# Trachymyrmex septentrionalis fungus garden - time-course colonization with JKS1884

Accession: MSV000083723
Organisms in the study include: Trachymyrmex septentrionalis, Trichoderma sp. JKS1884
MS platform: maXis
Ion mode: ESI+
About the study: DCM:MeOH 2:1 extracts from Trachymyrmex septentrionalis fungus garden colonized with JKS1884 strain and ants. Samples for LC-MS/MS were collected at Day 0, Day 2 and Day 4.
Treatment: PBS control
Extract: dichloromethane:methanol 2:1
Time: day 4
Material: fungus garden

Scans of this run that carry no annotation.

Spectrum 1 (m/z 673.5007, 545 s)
mz,intensity
139.0421,9
184.0763,100
211.0589,32
223.1316,31
267.1203,13
307.1498,12
321.1713,12
347.1808,10
361.1992,15
418.2702,49
431.2770,35
445.2946,11
446.3065,10
502.3645,12
519.3598,14
531.3735,10
655.4980,11
673.4973,34

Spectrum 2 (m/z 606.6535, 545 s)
mz,intensity
97.1071,2
109.1048,2
157.1096,2
165.1318,2
267.2687,6
277.2232,2
282.3221,2
296.3336,7
298.3162,3
313.2682,4
314.2744,2
323.3328,4
324.3349,2
326.3842,2
352.3846,4
590.6595,2
604.6277,3
606.6538,100

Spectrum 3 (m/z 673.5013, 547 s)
mz,intensity
139.0426,5
184.0744,76
185.0763,5
207.1020,8
211.0568,11
263.1299,11
307.1508,6
319.2246,5
335.1420,4
335.1868,5
337.2712,6
418.2667,5
431.2902,7
543.3651,100
544.3759,35
545.3712,6
655.4971,7
673.4983,17

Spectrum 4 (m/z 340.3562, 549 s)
mz,intensity
338.3410,2
340.3562,100

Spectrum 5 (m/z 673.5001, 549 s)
mz,intensity
184.0744,62
209.1174,19
211.0591,31
223.1296,19
247.1311,19
267.1186,18
335.2180,30
339.2859,26
361.2677,22
433.2936,53
434.2935,17
489.3481,29
543.3704,24
544.4035,42
585.4123,100
586.4215,48
655.4872,21
673.5006,45

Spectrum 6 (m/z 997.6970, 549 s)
mz,intensity
335.2147,40
445.2593,44
557.3426,42
629.3654,79
630.3722,38
669.4007,98
670.4016,50
685.4503,35
739.4692,57
757.4815,44
758.4915,38
763.4770,38
781.4848,100
782.4869,55
869.5734,64
909.6084,88
910.6168,57
997.6951,63

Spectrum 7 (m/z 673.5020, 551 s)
mz,intensity
184.0751,100
209.1161,9
211.0587,12
223.1288,10
263.1607,9
317.2184,9
335.1855,13
339.2838,15
391.2494,8
433.2906,21
489.3497,16
543.3655,10
544.4031,39
545.3768,36
546.3932,13
585.4106,44
586.4204,22
673.5006,20

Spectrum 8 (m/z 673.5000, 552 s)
mz,intensity
184.0755,38
207.0951,5
208.1029,4
209.1172,2
263.1244,13
303.1560,3
335.2143,3
339.2907,9
340.2923,2
341.2914,3
391.2191,3
433.2913,5
445.2469,3
543.3604,4
545.3784,100
546.3844,35
547.3901,3
585.4123,6

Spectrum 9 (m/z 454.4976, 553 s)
mz,intensity
160.0782,2
187.0396,7
200.2367,5
216.2279,2
282.3138,5
300.3256,100
301.3297,17
452.5179,34

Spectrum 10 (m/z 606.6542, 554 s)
mz,intensity
109.1066,1
125.1380,2
267.2698,4
284.3295,3
285.3355,2
296.3297,6
297.3294,1
298.3069,3
300.3262,2
323.3284,3
326.3763,2
352.4028,3
354.4001,2
497.2750,2
588.6418,2
590.6630,2
604.6377,2
606.6541,100

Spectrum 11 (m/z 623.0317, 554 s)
mz,intensity
289.9437,8
331.9538,8
351.9581,8
353.9582,6
393.9706,21
395.9652,5
413.9759,12
415.9723,16
455.9832,20
457.9839,9
475.9926,25
477.9880,36
478.9885,6
540.0063,100
541.0123,13
558.0156,35
620.7035,7
623.0325,95

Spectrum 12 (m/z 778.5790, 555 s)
mz,intensity
121.1074,1
125.0046,1
180.1396,1
184.0755,10
185.0783,1
187.0366,1
199.1528,1
334.1401,1
348.2883,1
349.2757,1
352.1504,1
355.0639,1
453.3328,1
496.3183,1
521.3491,1
603.5355,2
604.5533,1
778.5806,100

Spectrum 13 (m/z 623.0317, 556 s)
mz,intensity
287.9468,6
289.9451,10
291.9406,5
331.9524,12
351.9583,10
353.9535,5
393.9700,18
413.9755,14
415.9732,17
455.9846,19
475.9936,29
477.9874,40
478.9901,6
540.0052,100
541.0088,13
558.0138,32
620.7069,7
623.0330,97

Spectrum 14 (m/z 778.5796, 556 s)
mz,intensity
173.1250,2
180.1396,4
184.0752,51
198.1528,3
267.2729,2
278.1142,3
334.1304,2
337.2647,2
341.3108,4
342.3121,3
348.2838,3
352.1489,7
454.3373,3
482.3400,2
495.4170,2
603.5380,14
604.5308,4
778.5815,100

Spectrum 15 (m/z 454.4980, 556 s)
mz,intensity
187.0376,2
282.3134,7
284.3398,2
300.3248,100
301.3269,18
302.3310,2
452.5170,25

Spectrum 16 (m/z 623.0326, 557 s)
mz,intensity
287.9484,6
289.9449,6
331.9536,12
351.9594,10
353.9566,7
393.9674,25
413.9768,15
415.9723,15
455.9877,16
457.9839,7
475.9947,20
477.9881,43
540.0057,100
541.0123,15
558.0155,36
559.0173,6
620.7047,7
623.0316,89

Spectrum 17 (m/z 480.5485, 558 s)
mz,intensity
95.0854,1
117.0806,1
123.1218,1
124.0907,2
135.1165,1
138.0861,1
149.0993,1
194.2022,1
228.2708,1
229.1463,1
256.2974,3
284.3319,2
312.3589,1
328.3555,13
338.3743,2
350.3886,1
478.5381,2
480.5482,100

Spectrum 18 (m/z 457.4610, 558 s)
mz,intensity
95.0912,38
97.1042,5
109.1064,37
110.1044,7
111.1228,5
123.1210,18
137.1375,8
138.1384,3
165.1643,3
171.0257,3
282.3119,4
300.3257,100
301.3292,51
302.3264,6
319.3341,3
337.3414,3
403.4313,6
454.5292,4

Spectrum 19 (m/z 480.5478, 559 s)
mz,intensity
113.0675,1
137.0972,1
200.2296,1
203.1782,1
226.2119,2
227.2689,1
228.2715,3
256.3003,2
272.3013,1
282.2780,1
283.3192,1
310.3408,3
328.3591,12
338.3703,1
356.3856,2
478.4030,1
478.5585,2
480.5488,100

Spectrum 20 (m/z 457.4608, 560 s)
mz,intensity
95.0917,11
97.1014,3
109.1060,5
123.1173,4
135.0871,3
137.1297,3
282.3128,6
283.3219,5
300.3259,100
301.3290,31
302.3280,2
403.4319,3
454.5166,2

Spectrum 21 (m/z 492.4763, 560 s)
mz,intensity
95.0926,2
168.1740,3
180.1771,100
181.1808,9
196.2097,3
198.1857,18
208.2084,5
284.2926,2
300.3234,4
309.8188,2
312.3258,2
336.7961,2
436.3657,2
489.4271,33
490.4345,18

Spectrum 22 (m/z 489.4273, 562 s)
mz,intensity
105.0761,4
109.1054,4
112.0841,5
121.0690,7
124.0921,6
145.1083,4
150.1039,4
166.0968,4
174.0969,4
180.1762,12
265.1398,5
324.3510,5
352.3595,6
380.1773,4
408.1497,5
487.4135,33
489.4256,100

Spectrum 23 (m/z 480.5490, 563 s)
mz,intensity
123.0810,1
227.0262,1
228.2601,2
245.1869,1
256.3099,3
257.3066,1
284.3342,2
312.3625,2
328.3539,11
329.3584,5
330.3589,1
352.3901,1
356.3893,3
357.3891,1
398.4593,1
408.4279,1
478.5366,1
480.5473,100

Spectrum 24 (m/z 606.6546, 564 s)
mz,intensity
109.1027,2
173.1161,2
267.2672,4
268.2751,2
296.3285,4
297.3386,2
323.3333,6
326.3717,3
326.3993,2
340.3937,2
352.3910,7
590.6686,2
603.4463,2
603.5005,5
604.5037,6
604.6360,5
604.6675,3
606.6548,100

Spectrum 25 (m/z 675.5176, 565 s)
mz,intensity
139.0388,23
184.0743,100
198.0529,19
207.1059,14
211.0566,31
223.1324,42
267.1211,20
305.2380,16
319.2171,16
321.1672,17
322.1738,21
361.2715,21
420.2823,28
433.2895,52
475.3407,13
545.3879,17
657.5121,21
675.5095,18

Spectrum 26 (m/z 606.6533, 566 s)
mz,intensity
267.2768,3
279.1461,2
282.3094,2
295.2944,3
296.3362,6
298.3480,1
310.3563,1
323.3371,3
340.3984,1
352.3894,5
354.3753,3
356.3844,2
467.3800,1
588.6595,1
590.6601,4
604.4920,2
604.6216,2
606.6544,100

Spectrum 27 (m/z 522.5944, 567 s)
mz,intensity
171.1234,3
193.1307,3
226.0346,2
243.1691,3
257.2760,2
267.2640,6
268.3042,9
270.3137,4
271.3183,2
284.3327,6
296.3297,6
300.3250,5
306.2115,3
312.3716,3
328.3670,5
506.5836,2
520.5735,16
522.5936,100

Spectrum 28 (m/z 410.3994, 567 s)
mz,intensity
128.1483,4
156.1819,4
159.1121,4
284.2891,4
297.3372,4
320.3340,4
338.3706,4
351.3331,4
352.3929,50
353.3953,10
354.4063,6
368.3915,8
369.3700,4
380.3851,10
394.3889,9
394.4384,100
395.4399,12
408.4558,4

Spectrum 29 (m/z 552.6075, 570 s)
mz,intensity
252.2729,7
253.2686,3
264.2653,29
265.2684,5
267.2647,9
282.2813,3
282.3154,5
296.3304,53
297.3350,9
298.3424,6
300.3181,3
356.3862,15
357.3939,4
534.6002,10
535.5980,5
549.6026,3
550.5917,73
552.6031,100

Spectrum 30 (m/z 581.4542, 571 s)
mz,intensity
149.1392,9
237.1875,6
268.3023,9
270.2749,10
282.2759,15
282.3173,6
296.3298,16
300.3342,12
301.2142,52
302.2187,18
303.2295,18
304.2327,11
323.3339,13
324.3564,20
326.3874,12
562.6434,9
578.6244,100
579.6346,76

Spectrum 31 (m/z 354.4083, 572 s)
mz,intensity
336.3620,1
354.4080,100

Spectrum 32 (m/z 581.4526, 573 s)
mz,intensity
173.1380,5
239.2268,7
267.2711,7
268.3000,15
281.3000,5
282.2795,9
296.3319,17
297.3341,10
300.2888,8
301.2140,48
312.3511,6
324.3277,6
324.3624,20
326.3459,11
562.6297,6
578.6304,100
579.5583,5
579.6289,58

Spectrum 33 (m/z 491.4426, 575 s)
mz,intensity
135.0077,4
157.0934,4
191.1815,4
201.8699,5
284.3305,6
285.2977,4
340.3619,7
453.7818,5
489.3589,6
489.4269,22
491.4400,100

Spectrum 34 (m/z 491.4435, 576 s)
mz,intensity
97.1072,8
186.2251,16
224.0991,8
224.9009,11
247.2016,8
284.3342,8
300.3255,8
314.9601,8
336.8228,8
445.1972,8
474.4610,9
489.4208,42
491.4389,100

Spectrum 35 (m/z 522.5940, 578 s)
mz,intensity
194.1906,15
207.2008,3
239.2337,2
256.2796,3
267.2688,2
268.2976,9
269.3054,3
270.3138,7
282.3117,3
284.3331,3
296.3367,7
328.3530,3
356.3863,4
419.2641,3
506.4806,2
514.4551,2
520.5805,10
522.5955,100

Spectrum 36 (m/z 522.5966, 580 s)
mz,intensity
111.1139,3
113.0050,3
156.1801,3
239.2359,6
267.2674,4
268.2588,2
268.2938,5
270.3181,11
284.3273,5
296.3335,13
303.0174,4
328.3534,5
328.3827,3
352.3522,3
370.4039,3
520.5648,8
520.6083,7
522.5941,100

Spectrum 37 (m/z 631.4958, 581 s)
mz,intensity
362.1884,5
418.2484,24
419.2535,5
474.3106,100
475.3138,34
476.3169,4
530.3729,72
531.3790,14
532.3791,5
586.4391,35
587.4389,11
588.4368,3

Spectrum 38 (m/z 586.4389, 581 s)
mz,intensity
282.1628,7
286.1625,3
306.1287,7
342.2172,3
362.1898,20
363.1922,4
418.2477,56
419.2520,12
420.2607,3
474.3103,100
475.3145,38
476.3226,7
530.3750,36
531.3814,11
532.3915,3
558.0264,3
584.6049,3
586.4368,12

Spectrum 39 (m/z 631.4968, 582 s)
mz,intensity
176.1430,7
225.0666,6
294.2846,6
348.2000,8
362.1970,11
380.2665,6
418.2520,12
460.3017,6
474.3104,100
475.3162,28
476.3130,7
530.3718,39
531.3345,7
531.3782,10
585.5057,7
586.4415,17
587.4472,24
629.4537,10

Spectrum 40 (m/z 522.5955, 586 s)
mz,intensity
205.0075,3
225.0452,3
239.2457,4
268.3019,7
270.3201,8
271.3156,4
275.1520,3
275.1732,3
281.0502,3
284.3042,4
285.2874,3
296.3298,7
300.3292,4
328.3530,4
506.5594,5
520.5314,4
520.5804,11
522.5948,100

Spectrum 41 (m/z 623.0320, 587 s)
mz,intensity
289.9401,11
300.3332,8
329.9568,7
331.9544,11
351.9553,9
352.9405,8
373.9691,10
393.9737,21
413.9746,12
415.9723,15
455.9836,20
475.9948,17
477.9846,36
540.0048,100
541.0099,8
558.0146,38
620.7085,17
623.0301,92

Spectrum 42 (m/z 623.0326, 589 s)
mz,intensity
289.9436,10
290.9256,7
300.3219,7
331.9502,10
351.9606,9
393.9717,19
413.9783,11
415.9708,11
455.9867,19
457.9837,10
475.9928,19
477.9903,48
540.0043,100
541.0056,12
558.0164,36
559.0173,7
620.6993,9
623.0344,92

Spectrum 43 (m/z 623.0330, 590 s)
mz,intensity
125.9953,9
204.9736,8
269.9380,8
287.9473,11
300.3200,8
331.9531,16
351.9574,10
393.9677,21
413.9784,17
415.9691,15
455.9822,25
475.9909,36
477.9857,53
540.0048,100
541.0198,11
558.0170,38
620.7042,17
623.0342,85

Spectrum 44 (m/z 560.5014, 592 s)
mz,intensity
189.1651,3
205.1605,2
219.1764,4
220.1760,3
220.2082,2
232.1669,2
235.1273,2
254.2029,2
284.3275,3
312.3727,5
322.0179,2
340.3946,5
520.4607,2
560.5001,100

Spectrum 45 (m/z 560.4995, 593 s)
mz,intensity
161.0589,4
166.1394,4
202.1234,3
208.2042,4
219.1713,4
236.1011,3
236.1395,5
284.3316,3
301.2067,3
312.3579,4
363.3599,3
411.1979,3
449.4489,4
560.5000,100

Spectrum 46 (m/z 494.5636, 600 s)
mz,intensity
110.0976,4
174.1899,4
222.2324,4
240.2698,8
268.2989,9
270.3189,6
284.3336,8
300.3001,5
300.3278,12
307.8115,4
318.7878,8
338.3772,15
340.3892,12
343.3835,4
379.7651,4
409.4576,4
492.5533,8
494.5626,100

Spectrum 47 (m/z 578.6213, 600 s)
mz,intensity
267.2784,5
268.2999,6
270.3174,6
295.2958,6
296.3288,12
300.3356,4
323.3329,6
324.3586,8
326.3373,8
352.3892,14
541.4985,12
542.5144,3
559.5238,9
560.5188,11
562.6247,6
576.4343,4
576.6408,13
578.6257,100

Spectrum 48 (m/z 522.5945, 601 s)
mz,intensity
100.0489,3
109.0836,3
151.1156,2
186.1862,3
227.0513,2
256.3109,4
267.2755,3
268.2964,7
271.3142,3
272.2906,4
282.2929,3
284.2935,4
296.3281,5
328.3546,13
352.3653,3
501.3925,2
520.5549,6
522.5934,100

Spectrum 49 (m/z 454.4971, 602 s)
mz,intensity
282.3173,6
284.2987,2
300.3246,100
301.3291,28
302.3307,3
328.3622,2
338.3733,2
339.3867,2
356.3881,4
452.5153,32

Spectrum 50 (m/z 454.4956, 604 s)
mz,intensity
200.2419,3
282.3170,3
300.3246,100
301.3298,14
302.3303,3
356.3902,5
452.5190,35

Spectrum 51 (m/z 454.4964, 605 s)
mz,intensity
200.2423,3
282.3156,10
283.3221,3
300.3253,100
301.3295,17
338.3721,2
356.3847,3
452.5182,42

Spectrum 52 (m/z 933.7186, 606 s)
mz,intensity
317.2083,18
335.2219,50
485.3506,15
565.3847,14
621.4887,16
635.4565,14
653.4767,15
654.4929,12
680.4957,21
693.4942,12
763.5728,13
804.6249,16
845.6287,100
846.6353,71
847.6323,27
915.7086,38
916.7075,27
933.7195,72

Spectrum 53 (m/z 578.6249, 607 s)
mz,intensity
99.1285,4
220.2043,5
252.2651,4
264.2721,5
268.3020,5
270.3175,7
296.3346,9
324.3636,6
326.3380,5
352.3998,5
559.5169,7
562.5795,5
562.6241,8
575.3484,4
575.5128,4
576.5842,4
576.6365,12
578.6215,100

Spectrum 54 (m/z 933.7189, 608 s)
mz,intensity
123.1140,13
317.2081,19
335.2151,23
473.2990,14
513.3395,15
565.3820,16
621.4845,31
653.4651,23
764.5960,16
765.5978,19
803.5870,13
805.6230,20
845.6338,100
846.6395,33
847.6337,25
915.7073,35
916.7217,26
933.7272,51

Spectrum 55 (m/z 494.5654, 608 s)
mz,intensity
111.0823,3
211.2117,4
216.2444,4
216.7858,3
221.0790,2
256.2534,3
268.2960,4
270.1603,3
270.3170,3
300.3275,11
308.3332,3
338.3790,6
391.2832,3
408.4502,6
492.5474,14
494.5630,100

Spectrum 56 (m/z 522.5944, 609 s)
mz,intensity
123.1298,2
268.2665,2
268.2958,5
270.2825,4
270.3185,4
282.3164,3
283.3261,2
296.3308,5
300.3217,4
307.1180,2
328.3609,7
329.3615,2
352.3654,2
356.3896,3
506.5538,4
520.5533,4
520.5901,12
522.5955,100

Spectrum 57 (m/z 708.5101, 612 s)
mz,intensity
383.1394,3
439.2016,14
440.2067,4
495.2646,85
496.2681,27
497.2709,5
551.3271,100
552.3308,35
553.3343,6
607.3903,80
608.3934,33
609.3950,8
663.4521,47
664.4578,22
665.4597,6

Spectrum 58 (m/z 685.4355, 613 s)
mz,intensity
685.4354,100

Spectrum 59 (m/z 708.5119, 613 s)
mz,intensity
383.1400,2
439.2022,17
440.2056,4
495.2652,98
496.2676,29
497.2677,5
551.3270,100
552.3297,32
553.3354,6
607.3894,78
608.3941,33
609.3976,5
663.4532,40
664.4552,19
665.4584,4

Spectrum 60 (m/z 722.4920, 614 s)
mz,intensity
383.1392,2
439.2011,16
440.2041,4
495.2645,72
496.2692,23
497.2705,5
551.3273,78
552.3315,28
553.3322,6
607.3895,58
608.3946,25
609.3983,5
663.4525,28
664.4578,14
665.4562,3
685.4348,100
686.4380,8
